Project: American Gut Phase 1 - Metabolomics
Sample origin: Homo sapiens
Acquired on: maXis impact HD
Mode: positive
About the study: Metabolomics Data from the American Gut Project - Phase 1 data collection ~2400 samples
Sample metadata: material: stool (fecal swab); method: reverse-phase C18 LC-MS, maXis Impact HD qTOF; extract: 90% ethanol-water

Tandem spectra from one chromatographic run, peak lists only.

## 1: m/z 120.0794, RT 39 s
m=120.079;h=1000 / m=103.054;h=112 / m=102.046;h=75

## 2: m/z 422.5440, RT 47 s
m=419.832;h=684 / m=377.151;h=1000 / m=377.024;h=658 / m=376.900;h=658 / m=374.826;h=947 / m=318.716;h=710 / m=275.833;h=947 / m=177.004;h=684
m=171.156;h=763 / m=115.038;h=737

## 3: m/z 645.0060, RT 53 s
m=645.012;h=1000 / m=598.116;h=424 / m=591.485;h=318 / m=578.054;h=294 / m=554.829;h=294 / m=462.969;h=365 / m=448.879;h=294 / m=419.926;h=341
m=378.380;h=388 / m=312.772;h=282

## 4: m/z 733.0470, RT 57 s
m=644.013;h=764 / m=641.026;h=168 / m=622.031;h=1000 / m=547.317;h=191 / m=523.932;h=150 / m=453.449;h=186 / m=416.793;h=168 / m=394.950;h=205
m=386.026;h=155 / m=377.016;h=345

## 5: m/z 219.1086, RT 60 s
m=219.108;h=1000 / m=217.100;h=688 / m=191.019;h=152 / m=177.004;h=232 / m=176.933;h=184 / m=173.042;h=152 / m=149.015;h=152

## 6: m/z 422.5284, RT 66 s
m=420.284;h=384 / m=404.933;h=293 / m=404.869;h=263 / m=377.016;h=1000 / m=373.972;h=313 / m=288.976;h=344 / m=245.946;h=414 / m=227.208;h=252
m=227.046;h=303 / m=86.971;h=263

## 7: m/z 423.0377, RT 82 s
m=355.178;h=500 / m=331.215;h=1000 / m=320.898;h=625 / m=277.961;h=607 / m=253.116;h=518 / m=227.928;h=464 / m=222.177;h=464 / m=136.005;h=536
m=129.072;h=464 / m=122.991;h=411

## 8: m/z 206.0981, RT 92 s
m=206.096;h=40 / m=189.071;h=165 / m=189.045;h=39 / m=188.070;h=1000 / m=160.075;h=58 / m=146.059;h=344 / m=132.080;h=118 / m=130.072;h=35
m=118.066;h=77 / m=117.057;h=77

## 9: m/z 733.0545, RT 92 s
m=644.013;h=1000 / m=643.963;h=274 / m=641.506;h=311 / m=622.029;h=906 / m=546.853;h=321 / m=397.024;h=245 / m=377.017;h=953 / m=373.845;h=321
m=223.056;h=396 / m=130.999;h=255

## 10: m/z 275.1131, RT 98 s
m=275.112;h=1000 / m=257.064;h=98 / m=246.058;h=104 / m=239.996;h=54 / m=215.125;h=84 / m=199.982;h=91 / m=198.930;h=84 / m=174.005;h=94
m=168.914;h=81 / m=132.961;h=81

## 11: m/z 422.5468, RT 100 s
m=385.755;h=359 / m=377.022;h=1000 / m=363.011;h=410 / m=357.218;h=487 / m=325.784;h=346 / m=324.979;h=359 / m=227.200;h=359 / m=223.048;h=372
m=185.037;h=641 / m=130.998;h=808

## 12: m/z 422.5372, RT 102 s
m=403.009;h=714 / m=376.836;h=1000 / m=360.857;h=690 / m=332.183;h=714 / m=328.861;h=619 / m=303.983;h=762 / m=262.819;h=619 / m=256.930;h=905
m=167.021;h=738 / m=137.008;h=690

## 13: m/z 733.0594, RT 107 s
m=672.862;h=661 / m=654.669;h=548 / m=644.012;h=968 / m=622.042;h=855 / m=568.790;h=548 / m=537.849;h=548 / m=422.828;h=532 / m=377.013;h=1000
m=250.821;h=564 / m=149.017;h=839

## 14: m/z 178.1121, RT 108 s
m=155.929;h=276 / m=150.012;h=388 / m=149.008;h=276 / m=132.968;h=245 / m=131.004;h=408 / m=119.049;h=1000 / m=117.978;h=245 / m=100.972;h=235
m=91.056;h=347 / m=84.959;h=694

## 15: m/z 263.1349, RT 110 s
m=263.135;h=514 / m=261.129;h=1000 / m=245.932;h=100 / m=238.923;h=61 / m=229.022;h=81 / m=217.033;h=64 / m=193.806;h=119 / m=164.926;h=64
m=158.992;h=64 / m=100.990;h=67

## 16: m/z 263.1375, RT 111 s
m=261.131;h=1000 / m=261.070;h=59 / m=244.111;h=50 / m=238.884;h=50 / m=235.020;h=61 / m=220.917;h=67 / m=217.971;h=50 / m=202.988;h=92
m=186.074;h=67 / m=184.874;h=87

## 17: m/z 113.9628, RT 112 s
m=113.963;h=1000 / m=100.944;h=84 / m=90.949;h=128

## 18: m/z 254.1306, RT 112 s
m=239.148;h=1000 / m=235.117;h=102 / m=207.118;h=203 / m=177.113;h=118 / m=163.097;h=72 / m=133.083;h=620 / m=131.069;h=104 / m=121.085;h=190
m=103.036;h=384 / m=89.057;h=217

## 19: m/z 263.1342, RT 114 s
m=263.136;h=228 / m=261.130;h=1000 / m=261.075;h=29 / m=259.271;h=48 / m=253.121;h=45 / m=215.060;h=30 / m=193.069;h=37 / m=183.978;h=56
m=145.016;h=37

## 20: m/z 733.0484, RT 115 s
m=701.815;h=209 / m=645.012;h=252 / m=644.003;h=187 / m=641.032;h=230 / m=622.031;h=1000 / m=606.860;h=252 / m=526.759;h=209 / m=377.026;h=252
m=238.040;h=187 / m=115.037;h=187

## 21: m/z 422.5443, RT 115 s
m=340.930;h=648 / m=313.206;h=722 / m=307.741;h=907 / m=290.945;h=481 / m=243.941;h=667 / m=228.909;h=556 / m=191.024;h=481 / m=149.016;h=1000
m=131.001;h=944 / m=112.990;h=593

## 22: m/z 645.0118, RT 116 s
m=645.018;h=1000 / m=641.523;h=415 / m=603.120;h=434 / m=527.657;h=434 / m=505.050;h=453 / m=502.482;h=698 / m=427.469;h=509 / m=422.026;h=585
m=395.702;h=604 / m=354.088;h=415

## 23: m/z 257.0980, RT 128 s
m=257.098;h=1000 / m=239.149;h=155 / m=226.865;h=56 / m=223.046;h=59 / m=217.041;h=68 / m=200.125;h=56 / m=196.098;h=84 / m=136.051;h=121
m=101.059;h=71 / m=84.962;h=105

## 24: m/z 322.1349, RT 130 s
m=320.141;h=1000 / m=303.133;h=94 / m=277.101;h=130 / m=262.134;h=146 / m=228.978;h=84 / m=210.995;h=94 / m=178.986;h=84 / m=169.027;h=101
m=163.031;h=97 / m=140.001;h=114

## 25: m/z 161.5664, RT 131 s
m=148.054;h=400 / m=145.018;h=464 / m=139.051;h=1000 / m=139.026;h=192 / m=137.002;h=216 / m=117.977;h=184 / m=117.037;h=320 / m=113.962;h=208

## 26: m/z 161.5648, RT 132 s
m=148.058;h=1000 / m=139.982;h=262 / m=139.049;h=624 / m=135.048;h=234 / m=133.025;h=192 / m=126.044;h=787 / m=124.986;h=270 / m=122.038;h=262
m=117.036;h=227 / m=89.053;h=241

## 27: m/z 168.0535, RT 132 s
m=168.055;h=1000 / m=162.003;h=44 / m=156.045;h=41 / m=149.025;h=36 / m=146.042;h=41 / m=139.049;h=78 / m=135.045;h=38 / m=126.042;h=79
m=125.982;h=63 / m=84.958;h=181

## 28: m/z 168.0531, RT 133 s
m=168.054;h=1000 / m=143.994;h=58 / m=141.973;h=82 / m=139.052;h=162 / m=126.045;h=90 / m=125.988;h=80 / m=125.021;h=73 / m=124.973;h=70
m=105.961;h=65 / m=84.959;h=308

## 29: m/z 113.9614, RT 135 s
m=113.961;h=860 / m=100.942;h=328 / m=90.946;h=1000 / m=77.006;h=108

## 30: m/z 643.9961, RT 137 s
m=644.005;h=1000 / m=641.496;h=145 / m=640.998;h=235 / m=579.822;h=133 / m=517.838;h=87 / m=478.110;h=72 / m=417.972;h=69 / m=373.338;h=105
m=270.032;h=102 / m=140.064;h=87

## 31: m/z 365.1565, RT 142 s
m=365.157;h=546 / m=363.162;h=1000 / m=363.027;h=12 / m=306.164;h=21 / m=305.153;h=47 / m=277.108;h=13

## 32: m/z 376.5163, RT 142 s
m=342.855;h=811 / m=335.162;h=703 / m=331.208;h=648 / m=282.035;h=757 / m=243.113;h=622 / m=237.061;h=595 / m=227.055;h=595 / m=223.111;h=622
m=199.093;h=865 / m=139.007;h=1000

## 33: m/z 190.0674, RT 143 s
m=190.069;h=1000 / m=179.017;h=122 / m=167.969;h=81 / m=161.063;h=734 / m=159.097;h=89 / m=149.948;h=195 / m=144.980;h=156 / m=139.050;h=182
m=134.940;h=81 / m=117.031;h=112

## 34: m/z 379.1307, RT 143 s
m=379.134;h=366 / m=377.143;h=1000 / m=357.996;h=35 / m=320.152;h=36 / m=320.123;h=34 / m=319.133;h=203 / m=291.125;h=37 / m=277.099;h=79
m=196.062;h=36 / m=190.082;h=34

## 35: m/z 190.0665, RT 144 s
m=190.069;h=1000 / m=172.923;h=82 / m=164.033;h=60 / m=161.066;h=382 / m=153.096;h=74 / m=144.955;h=62 / m=139.048;h=64 / m=126.044;h=154
m=121.961;h=119 / m=87.041;h=70

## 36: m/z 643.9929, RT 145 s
m=641.005;h=1000 / m=570.422;h=519 / m=559.436;h=538 / m=531.447;h=615 / m=443.216;h=500 / m=426.007;h=538 / m=420.873;h=808 / m=349.168;h=711
m=336.133;h=538 / m=315.936;h=538

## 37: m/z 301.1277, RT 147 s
m=301.126;h=1000 / m=280.031;h=126 / m=266.998;h=119 / m=242.084;h=82 / m=240.898;h=119 / m=240.232;h=82 / m=235.996;h=109 / m=206.056;h=119
m=199.040;h=82 / m=160.945;h=85

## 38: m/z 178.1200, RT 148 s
m=178.121;h=1000 / m=166.942;h=72 / m=166.006;h=80 / m=154.950;h=91 / m=150.018;h=69 / m=149.008;h=144 / m=128.949;h=66 / m=119.048;h=150
m=114.970;h=100 / m=91.051;h=197

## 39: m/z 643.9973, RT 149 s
m=641.509;h=628 / m=640.993;h=674 / m=555.992;h=1000 / m=555.333;h=674 / m=511.048;h=930 / m=509.857;h=721 / m=470.441;h=581 / m=466.987;h=721
m=465.069;h=767 / m=410.726;h=581

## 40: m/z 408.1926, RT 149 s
m=408.192;h=1000 / m=405.363;h=79 / m=385.929;h=88 / m=355.935;h=93 / m=338.923;h=72 / m=305.166;h=75 / m=291.839;h=70 / m=231.083;h=72
m=149.120;h=72 / m=102.953;h=77

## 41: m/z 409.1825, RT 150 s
m=409.183;h=837 / m=407.188;h=1000 / m=363.159;h=41 / m=240.826;h=27 / m=239.050;h=23 / m=227.974;h=33 / m=207.048;h=19 / m=181.207;h=19
m=165.040;h=19 / m=156.010;h=35

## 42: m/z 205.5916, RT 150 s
m=190.048;h=131 / m=189.046;h=268 / m=183.078;h=388 / m=174.074;h=140 / m=163.027;h=140 / m=161.066;h=1000 / m=156.012;h=191 / m=145.018;h=186
m=139.052;h=489 / m=126.044;h=346

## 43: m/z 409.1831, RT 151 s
m=409.186;h=477 / m=407.189;h=1000 / m=407.119;h=10 / m=350.181;h=12 / m=349.182;h=88 / m=347.956;h=11 / m=233.258;h=10 / m=173.051;h=11

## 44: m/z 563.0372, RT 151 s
m=481.248;h=25 / m=425.101;h=21 / m=328.988;h=22 / m=311.024;h=27 / m=295.009;h=140 / m=294.014;h=112 / m=293.013;h=1000 / m=271.030;h=54
m=157.018;h=26 / m=156.009;h=77

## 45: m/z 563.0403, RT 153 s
m=483.258;h=127 / m=482.282;h=94 / m=481.252;h=92 / m=481.191;h=77 / m=373.994;h=82 / m=339.045;h=75 / m=311.020;h=122 / m=295.014;h=153
m=294.011;h=89 / m=293.010;h=1000

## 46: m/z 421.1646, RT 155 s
m=421.169;h=1000 / m=377.017;h=68 / m=363.163;h=204 / m=358.958;h=65 / m=298.206;h=39 / m=248.917;h=33 / m=237.111;h=32 / m=234.974;h=61
m=221.033;h=37 / m=168.007;h=36

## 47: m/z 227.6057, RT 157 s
m=207.053;h=795 / m=205.092;h=1000 / m=189.042;h=290 / m=183.080;h=382 / m=174.074;h=164 / m=163.027;h=341 / m=161.063;h=730 / m=145.015;h=198
m=139.052;h=297 / m=100.989;h=135

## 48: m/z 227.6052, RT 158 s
m=207.049;h=264 / m=205.091;h=1000 / m=189.043;h=477 / m=183.076;h=301 / m=174.071;h=115 / m=161.065;h=323 / m=152.059;h=228 / m=148.058;h=188
m=145.018;h=309 / m=139.049;h=494

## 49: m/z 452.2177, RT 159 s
m=452.217;h=1000 / m=395.213;h=41 / m=394.215;h=65 / m=393.210;h=595

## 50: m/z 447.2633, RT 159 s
m=447.257;h=125 / m=430.237;h=245 / m=429.232;h=1000 / m=411.225;h=98 / m=393.208;h=390 / m=383.223;h=171 / m=147.063;h=156 / m=133.085;h=385
m=103.037;h=341 / m=89.059;h=356

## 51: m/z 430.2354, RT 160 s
m=416.263;h=177 / m=415.253;h=1000 / m=221.140;h=61 / m=177.112;h=266 / m=134.091;h=90 / m=133.086;h=439 / m=131.069;h=58 / m=103.038;h=196
m=89.058;h=445 / m=87.041;h=52

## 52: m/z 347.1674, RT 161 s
m=347.168;h=1000 / m=345.147;h=118 / m=287.095;h=72 / m=272.095;h=33 / m=270.708;h=61 / m=255.171;h=39 / m=244.916;h=33 / m=230.111;h=33
m=195.085;h=33 / m=173.097;h=36

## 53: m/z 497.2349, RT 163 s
m=497.236;h=1000 / m=495.240;h=748 / m=493.144;h=28 / m=452.891;h=29 / m=451.210;h=37 / m=426.491;h=27 / m=393.210;h=32 / m=372.942;h=27
m=258.904;h=25 / m=149.012;h=24

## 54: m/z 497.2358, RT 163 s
m=497.235;h=1000 / m=495.239;h=556 / m=490.464;h=18 / m=411.996;h=17 / m=399.128;h=18 / m=368.428;h=13 / m=311.030;h=15 / m=287.136;h=16
m=277.091;h=13 / m=181.067;h=15

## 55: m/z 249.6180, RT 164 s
m=233.072;h=414 / m=227.104;h=1000 / m=225.059;h=115 / m=207.053;h=350 / m=205.089;h=439 / m=189.041;h=133 / m=183.079;h=206 / m=163.027;h=156
m=161.064;h=137 / m=145.019;h=175

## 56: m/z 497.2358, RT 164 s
m=497.235;h=549 / m=495.241;h=1000 / m=495.126;h=12 / m=451.205;h=16 / m=444.960;h=12 / m=438.247;h=19 / m=437.234;h=111 / m=169.020;h=11
m=149.009;h=12 / m=118.918;h=11

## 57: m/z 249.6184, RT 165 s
m=233.065;h=233 / m=227.103;h=1000 / m=207.053;h=362 / m=205.088;h=281 / m=196.088;h=236 / m=189.044;h=212 / m=183.074;h=378 / m=174.071;h=206
m=145.020;h=166 / m=139.051;h=311

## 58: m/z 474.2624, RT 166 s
m=474.258;h=72 / m=460.290;h=77 / m=459.280;h=1000 / m=265.167;h=89 / m=177.110;h=248 / m=163.096;h=92 / m=133.085;h=704 / m=103.037;h=249
m=90.065;h=96 / m=89.059;h=669

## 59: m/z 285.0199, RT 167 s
m=285.017;h=661 / m=262.859;h=84 / m=247.016;h=66 / m=156.013;h=1000 / m=152.058;h=86 / m=130.016;h=151 / m=108.044;h=201 / m=95.068;h=62
m=92.049;h=338 / m=85.098;h=58

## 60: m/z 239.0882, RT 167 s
m=239.087;h=1000 / m=214.986;h=82 / m=197.959;h=111 / m=192.061;h=85 / m=186.996;h=82 / m=184.914;h=98 / m=174.909;h=150 / m=170.910;h=98
m=150.969;h=108 / m=117.070;h=85

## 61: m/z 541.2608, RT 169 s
m=541.263;h=1000 / m=539.267;h=508 / m=526.908;h=13 / m=477.805;h=13 / m=407.191;h=14 / m=394.915;h=12 / m=383.050;h=12 / m=377.054;h=14
m=351.893;h=12 / m=282.953;h=13

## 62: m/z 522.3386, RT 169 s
m=520.332;h=901 / m=505.312;h=66 / m=504.309;h=262 / m=503.306;h=1000 / m=265.164;h=57 / m=221.137;h=80 / m=177.112;h=197 / m=134.087;h=54
m=133.085;h=421 / m=89.059;h=373

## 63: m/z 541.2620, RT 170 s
m=541.263;h=995 / m=539.269;h=1000 / m=536.967;h=19 / m=524.909;h=18 / m=492.209;h=17 / m=481.264;h=92 / m=448.700;h=16 / m=437.252;h=16
m=433.966;h=18 / m=432.175;h=17

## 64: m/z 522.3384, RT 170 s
m=522.336;h=45 / m=520.332;h=887 / m=505.311;h=62 / m=504.309;h=223 / m=503.307;h=1000 / m=221.138;h=89 / m=177.111;h=252 / m=133.085;h=521
m=89.059;h=507 / m=87.043;h=40

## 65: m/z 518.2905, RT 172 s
m=504.314;h=139 / m=503.306;h=1000 / m=499.275;h=68 / m=459.276;h=80 / m=221.135;h=75 / m=178.113;h=62 / m=177.113;h=228 / m=133.083;h=457
m=103.038;h=289 / m=89.058;h=406

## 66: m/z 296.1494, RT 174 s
m=294.149;h=1000 / m=273.129;h=793 / m=255.067;h=491 / m=244.925;h=585 / m=238.886;h=585 / m=219.005;h=434 / m=216.930;h=434 / m=215.104;h=453
m=205.092;h=472 / m=111.038;h=585

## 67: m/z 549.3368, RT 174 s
m=547.332;h=941 / m=265.163;h=84 / m=221.137;h=208 / m=178.114;h=62 / m=177.111;h=578 / m=134.088;h=80 / m=133.085;h=1000 / m=131.070;h=79
m=89.059;h=693 / m=87.042;h=95

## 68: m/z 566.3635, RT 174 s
m=566.363;h=67 / m=564.359;h=1000 / m=549.338;h=44 / m=548.336;h=177 / m=547.332;h=627 / m=221.137;h=55 / m=177.111;h=128 / m=134.087;h=25
m=133.084;h=292 / m=89.059;h=340

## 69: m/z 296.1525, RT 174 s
m=296.153;h=1000 / m=294.147;h=189 / m=278.141;h=86 / m=269.900;h=96 / m=235.008;h=96 / m=189.107;h=81 / m=185.075;h=136 / m=184.992;h=86
m=169.020;h=83 / m=157.051;h=78

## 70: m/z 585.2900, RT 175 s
m=585.289;h=576 / m=583.294;h=1000 / m=583.189;h=31 / m=558.870;h=14 / m=558.021;h=13 / m=527.297;h=12 / m=525.286;h=62 / m=481.261;h=15
m=255.964;h=14 / m=133.101;h=12

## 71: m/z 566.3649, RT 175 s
m=566.368;h=69 / m=564.359;h=1000 / m=549.336;h=53 / m=548.335;h=187 / m=547.333;h=659 / m=221.137;h=39 / m=177.112;h=106 / m=133.084;h=302
m=89.059;h=357 / m=87.043;h=50

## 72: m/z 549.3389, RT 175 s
m=549.336;h=54 / m=547.333;h=1000 / m=309.190;h=71 / m=265.166;h=80 / m=221.137;h=173 / m=177.111;h=563 / m=133.085;h=896 / m=131.071;h=55
m=89.058;h=676 / m=87.042;h=75

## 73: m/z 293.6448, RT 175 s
m=291.053;h=306 / m=271.128;h=1000 / m=251.081;h=425 / m=249.118;h=363 / m=233.064;h=444 / m=222.003;h=381 / m=218.096;h=513 / m=207.052;h=506
m=163.024;h=406 / m=133.088;h=281

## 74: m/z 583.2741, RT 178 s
m=581.297;h=243 / m=525.293;h=1000 / m=458.680;h=197 / m=437.147;h=217 / m=435.790;h=211 / m=408.972;h=257 / m=352.945;h=224 / m=329.405;h=243
m=305.113;h=191 / m=266.994;h=184

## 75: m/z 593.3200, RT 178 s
m=591.357;h=1000 / m=539.267;h=118 / m=353.213;h=83 / m=309.188;h=90 / m=265.166;h=123 / m=221.137;h=238 / m=177.112;h=448 / m=175.096;h=107
m=133.085;h=708 / m=89.058;h=521

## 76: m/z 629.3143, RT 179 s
m=629.313;h=1000 / m=627.321;h=326 / m=569.326;h=18 / m=495.218;h=16 / m=436.974;h=16 / m=425.104;h=15 / m=384.812;h=18 / m=338.717;h=17
m=331.203;h=14 / m=177.885;h=16

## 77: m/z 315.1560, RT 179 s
m=315.157;h=1000 / m=293.145;h=81 / m=277.097;h=29 / m=251.081;h=31 / m=233.068;h=32 / m=189.040;h=34 / m=166.090;h=34 / m=163.026;h=28
m=144.075;h=25 / m=133.085;h=27

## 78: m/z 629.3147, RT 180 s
m=629.315;h=937 / m=627.322;h=1000 / m=627.248;h=26 / m=616.995;h=26 / m=569.308;h=27 / m=502.919;h=29 / m=495.234;h=26 / m=490.226;h=31
m=475.502;h=25 / m=326.866;h=24

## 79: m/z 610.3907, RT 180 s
m=610.389;h=71 / m=608.385;h=1000 / m=593.366;h=32 / m=592.362;h=116 / m=591.360;h=400 / m=221.137;h=36 / m=177.112;h=117 / m=133.085;h=305
m=131.070;h=29 / m=89.059;h=269

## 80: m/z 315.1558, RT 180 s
m=315.157;h=1000 / m=306.136;h=41 / m=293.151;h=46 / m=251.081;h=139 / m=243.075;h=45 / m=237.072;h=39 / m=233.068;h=82 / m=205.090;h=71
m=188.105;h=57 / m=145.015;h=52

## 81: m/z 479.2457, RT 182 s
m=479.244;h=1000 / m=380.892;h=37 / m=348.155;h=34 / m=338.076;h=33 / m=333.954;h=39 / m=299.098;h=46 / m=153.054;h=35 / m=149.016;h=59
m=140.069;h=34 / m=130.994;h=33

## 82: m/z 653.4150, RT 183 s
m=653.417;h=824 / m=637.403;h=51 / m=636.387;h=285 / m=635.385;h=811 / m=265.164;h=88 / m=177.112;h=444 / m=133.085;h=1000 / m=131.068;h=56
m=89.059;h=825 / m=87.042;h=98

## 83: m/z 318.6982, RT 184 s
m=296.183;h=125 / m=221.134;h=102 / m=178.116;h=118 / m=177.110;h=323 / m=155.098;h=231 / m=133.084;h=1000 / m=124.081;h=220 / m=102.066;h=279
m=89.058;h=812 / m=80.052;h=140

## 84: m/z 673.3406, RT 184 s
m=673.340;h=510 / m=671.349;h=1000 / m=671.269;h=23 / m=671.203;h=35 / m=652.956;h=22 / m=623.012;h=17 / m=613.351;h=89 / m=597.336;h=21
m=591.100;h=21 / m=426.038;h=17

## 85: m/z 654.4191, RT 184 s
m=654.417;h=84 / m=652.411;h=1000 / m=636.392;h=135 / m=635.386;h=376 / m=309.190;h=39 / m=177.112;h=157 / m=133.085;h=304 / m=131.065;h=33
m=89.059;h=214 / m=87.043;h=33

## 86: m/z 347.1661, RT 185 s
m=347.167;h=1000 / m=267.015;h=57 / m=266.068;h=59 / m=250.043;h=55 / m=199.160;h=53 / m=176.061;h=51 / m=167.997;h=55 / m=167.944;h=74
m=145.003;h=68 / m=138.034;h=68

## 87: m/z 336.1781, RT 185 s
m=306.126;h=584 / m=262.122;h=584 / m=240.103;h=539 / m=233.063;h=677 / m=222.899;h=492 / m=177.112;h=1000 / m=173.080;h=600 / m=144.076;h=600
m=139.047;h=615 / m=127.019;h=662

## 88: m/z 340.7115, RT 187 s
m=221.134;h=103 / m=177.111;h=418 / m=155.099;h=396 / m=146.094;h=221 / m=133.084;h=707 / m=124.079;h=120 / m=102.066;h=276 / m=89.059;h=1000
m=87.041;h=101 / m=80.054;h=410

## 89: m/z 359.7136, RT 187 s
m=351.201;h=709 / m=337.162;h=277 / m=232.129;h=213 / m=210.115;h=496 / m=188.104;h=493 / m=177.116;h=213 / m=166.089;h=305 / m=144.074;h=498
m=133.085;h=325 / m=89.059;h=1000

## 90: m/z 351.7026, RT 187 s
m=351.705;h=76 / m=221.141;h=237 / m=188.102;h=321 / m=177.109;h=219 / m=166.091;h=596 / m=144.074;h=661 / m=144.001;h=82 / m=134.085;h=105
m=133.085;h=855 / m=89.059;h=1000

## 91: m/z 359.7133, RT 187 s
m=351.705;h=421 / m=351.201;h=803 / m=337.174;h=509 / m=188.104;h=557 / m=177.115;h=263 / m=174.073;h=316 / m=166.092;h=1000 / m=133.084;h=434
m=90.062;h=333 / m=89.060;h=982

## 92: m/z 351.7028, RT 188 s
m=328.130;h=113 / m=265.181;h=117 / m=188.101;h=512 / m=177.109;h=337 / m=167.091;h=144 / m=166.089;h=756 / m=153.082;h=196 / m=144.077;h=289
m=133.088;h=746 / m=89.058;h=1000

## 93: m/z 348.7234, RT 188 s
m=199.130;h=162 / m=188.108;h=234 / m=177.110;h=729 / m=166.087;h=479 / m=155.094;h=284 / m=144.077;h=462 / m=133.086;h=1000 / m=124.080;h=165
m=102.068;h=244 / m=89.058;h=957

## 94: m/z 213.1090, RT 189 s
m=213.111;h=1000 / m=197.150;h=107 / m=195.133;h=82 / m=195.058;h=107 / m=159.008;h=85 / m=140.010;h=88 / m=123.075;h=76 / m=108.912;h=82
m=100.990;h=104 / m=95.083;h=72

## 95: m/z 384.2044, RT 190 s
m=384.204;h=1000 / m=382.199;h=27 / m=381.701;h=46 / m=373.714;h=33 / m=243.124;h=16 / m=188.102;h=31 / m=177.117;h=14 / m=166.087;h=17
m=133.083;h=19 / m=89.058;h=27

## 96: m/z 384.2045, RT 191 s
m=384.207;h=1000 / m=381.703;h=44 / m=373.216;h=31 / m=221.145;h=33 / m=210.120;h=41 / m=188.103;h=31 / m=144.078;h=32 / m=133.083;h=32
m=89.058;h=120 / m=87.042;h=27

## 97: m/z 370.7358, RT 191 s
m=362.226;h=171 / m=349.007;h=184 / m=232.124;h=198 / m=177.108;h=222 / m=155.101;h=152 / m=134.088;h=128 / m=133.084;h=460 / m=131.068;h=147
m=102.068;h=342 / m=89.059;h=1000

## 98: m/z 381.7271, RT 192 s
m=373.219;h=643 / m=359.181;h=512 / m=350.758;h=500 / m=287.952;h=429 / m=262.121;h=440 / m=232.129;h=679 / m=210.115;h=1000 / m=163.096;h=512
m=133.083;h=548 / m=89.066;h=417

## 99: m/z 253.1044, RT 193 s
m=253.103;h=1000 / m=212.999;h=108 / m=207.145;h=85 / m=195.023;h=127 / m=180.932;h=117 / m=161.017;h=82 / m=155.972;h=123 / m=132.103;h=130
m=112.082;h=89 / m=104.106;h=165

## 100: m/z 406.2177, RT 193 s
m=406.217;h=1000 / m=404.221;h=44 / m=395.223;h=31 / m=298.172;h=50 / m=210.114;h=47 / m=177.112;h=69 / m=166.090;h=89 / m=144.075;h=30
m=133.085;h=45 / m=89.059;h=68
